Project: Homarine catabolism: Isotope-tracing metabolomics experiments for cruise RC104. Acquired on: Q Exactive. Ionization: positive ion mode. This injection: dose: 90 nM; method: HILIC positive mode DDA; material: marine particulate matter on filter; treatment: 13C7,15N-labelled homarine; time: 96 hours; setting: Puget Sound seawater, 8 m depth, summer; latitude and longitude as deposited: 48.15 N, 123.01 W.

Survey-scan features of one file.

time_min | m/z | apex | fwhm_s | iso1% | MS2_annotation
2.29 | 344.242 | 3.5e5 | 10 | 20 |
2.29 | 263.164 | 9.7e4 | 12 | 18 |
2.31 | 151.086 | 4.0e5 | 21 | 8 | C8H11N2O+
2.31 | 217.154 | 1.1e5 | 13 | - | C10H21N2O3+
2.33 | 298.139 | 1.6e5 | 12 | 15 | C13H20N3O5+
2.33 | 343.197 | 1.0e5 | 11 | 14 |
2.35 | 139.075 | 1.0e5 | 8 | - |
2.37 | 202.180 | 1.4e6 | 13 | 11 | 4-Hydroxy-1-(2-hydroxyethyl)-2,2,6,6-tetramethylpiperidine, C11H23NO2 [M+H]+
2.37 | 227.175 | 8.2e5 | 11 | 14 | C12H23N2O2+
2.37 | 370.170 | 4.0e5 | 8 | 13 | C14H28NO10+
2.37 | 284.133 | 3.9e5 | 5 | - |
2.37 | 245.138 | 3.4e5 | 5 | - |
2.37 | 312.165 | 2.5e5 | 5 | - |
2.37 | 295.165 | 2.5e5 | 8 | - | Ile-Tyr, C15H22N2O4 [M+H]+
2.37 | 438.233 | 2.0e5 | 8 | 21 |
2.37 | 229.154 | 1.8e5 | 8 | 13 |
2.37 | 91.055 | 1.6e5 | 13 | - |
2.37 | 227.127 | 1.6e5 | 5 | - |
2.37 | 359.228 | 9.6e4 | 10 | - |
2.37 | 402.248 | 8.6e4 | 10 | - |
2.39 | 217.107 | 2.5e7 | 4 | 11 |
2.39 | 252.144 | 1.8e7 | 4 | 11 |
2.39 | 280.175 | 1.2e7 | 4 | 13 |
2.39 | 235.117 | 9.8e6 | 4 | 10 |
2.39 | 173.081 | 9.7e6 | 4 | 8 |
2.39 | 151.096 | 2.6e6 | 5 | 6 |
2.39 | 168.123 | 2.2e6 | 5 | 5 |
2.39 | 257.099 | 2.1e6 | 6 | 10 |
2.39 | 155.070 | 2.0e6 | 4 | 7 |
2.39 | 203.139 | 1.8e6 | 4 | 9 |
2.39 | 284.170 | 1.3e6 | 6 | 11 | C11H26NO7+
2.39 | 111.044 | 1.2e6 | 4 | - |
2.39 | 410.201 | 8.4e5 | 5 | 17 |
2.39 | 267.143 | 4.2e5 | 6 | - |
2.39 | 239.139 | 4.2e5 | 8 | 9 | C12H19N2O3+
2.39 | 199.096 | 3.5e5 | 4 | - | C10H15O4+
2.39 | 314.180 | 2.5e5 | 4 | - |
2.39 | 233.149 | 2.4e5 | 6 | 11 |
2.39 | 130.086 | 2.3e5 | 8 | - |
2.39 | 204.123 | 2.2e5 | 5 | - |
2.39 | 213.112 | 2.2e5 | 5 | - |
2.39 | 358.206 | 2.1e5 | 5 | - |
2.39 | 338.180 | 2.1e5 | 6 | - |
2.39 | 552.301 | 2.0e5 | 6 | 25 |
2.39 | 101.060 | 1.8e5 | 4 | - |
2.39 | 120.081 | 1.8e5 | 5 | - |
2.39 | 308.206 | 1.8e5 | 7 | - |
2.39 | 415.157 | 1.7e5 | 7 | - |
2.39 | 95.086 | 1.6e5 | 7 | - |
2.39 | 232.154 | 1.6e5 | 5 | - |
2.39 | 174.112 | 1.4e5 | 6 | - |
2.39 | 89.060 | 1.4e5 | 7 | - |
2.39 | 98.097 | 1.4e5 | 38 | - |
2.39 | 273.073 | 1.4e5 | 6 | - |
2.39 | 123.080 | 1.3e5 | 7 | - |
2.39 | 196.154 | 1.3e5 | 5 | - |
2.39 | 99.044 | 1.2e5 | 4 | - |
2.39 | 274.176 | 1.2e5 | 5 | - |
2.39 | 267.107 | 1.2e5 | 5 | - |
2.39 | 83.050 | 1.1e5 | 4 | - |
2.39 | 267.134 | 1.1e5 | 5 | - |
2.39 | 298.149 | 1.1e5 | 4 | - |
2.39 | 293.170 | 1.0e5 | 5 | - |
2.39 | 187.096 | 9.7e4 | 5 | - |
2.39 | 129.055 | 9.6e4 | 4 | - |
2.39 | 245.153 | 9.0e4 | 12 | - |
2.39 | 279.137 | 9.0e4 | 5 | - |
2.39 | 86.097 | 9.0e4 | 7 | - |
2.39 | 152.070 | 8.8e4 | 4 | - |
2.39 | 105.070 | 8.8e4 | 5 | - |
2.40 | 100.076 | 3.3e5 | 34 | - | C5H10NO+
2.40 | 450.233 | 2.1e5 | 5 | - |
2.40 | 249.133 | 2.1e5 | 3 | - |
2.40 | 137.071 | 1.6e5 | 21 | - |
2.40 | 568.296 | 1.4e5 | 5 | - |
2.40 | 296.170 | 1.0e5 | 7 | - |
2.40 | 266.159 | 1.0e5 | 6 | - |
2.40 | 320.170 | 9.9e4 | 6 | - |
2.40 | 474.163 | 9.1e4 | 5 | - |
2.40 | 225.207 | 8.6e4 | 32 | - | C12H25N4+
2.40 | 208.108 | 8.3e4 | 10 | - |
2.42 | 380.191 | 2.5e5 | 6 | 15 |
2.42 | 190.107 | 2.2e5 | 37 | 6 | C8H16NO4+
2.42 | 408.222 | 2.1e5 | 7 | 20 |
2.42 | 206.138 | 1.5e5 | 9 | - | Dexpanthenol, C9H19NO4 [M+H]+
2.42 | 412.217 | 1.3e5 | 11 | 22 | C17H34NO10+
2.45 | 417.172 | 1.2e5 | 37 | - |
2.45 | 440.248 | 9.1e4 | 10 | - |
2.45 | 170.117 | 8.2e4 | 17 | - |
2.49 | 139.018 | 1.4e5 | 49 | - |
2.68 | 79.022 | 1.2e5 | 28 | - |
2.73 | 96.045 | 6.7e5 | 28 | - |
2.73 | 123.055 | 2.8e5 | 30 | - |
2.73 | 163.133 | 1.1e5 | 42 | - |
3.04 | 97.040 | 1.4e5 | 30 | - | C4H5N2O+
3.06 | 166.097 | 1.6e5 | 32 | 11 | C8H12N3O+
3.69 | 121.040 | 8.8e5 | 29 | 6 |
3.69 | 139.050 | 8.0e5 | 32 | 7 | C6H7N2O2+
3.72 | 163.133 | 1.2e5 | 46 | - |
3.79 | 136.062 | 3.4e5 | 34 | 6 |
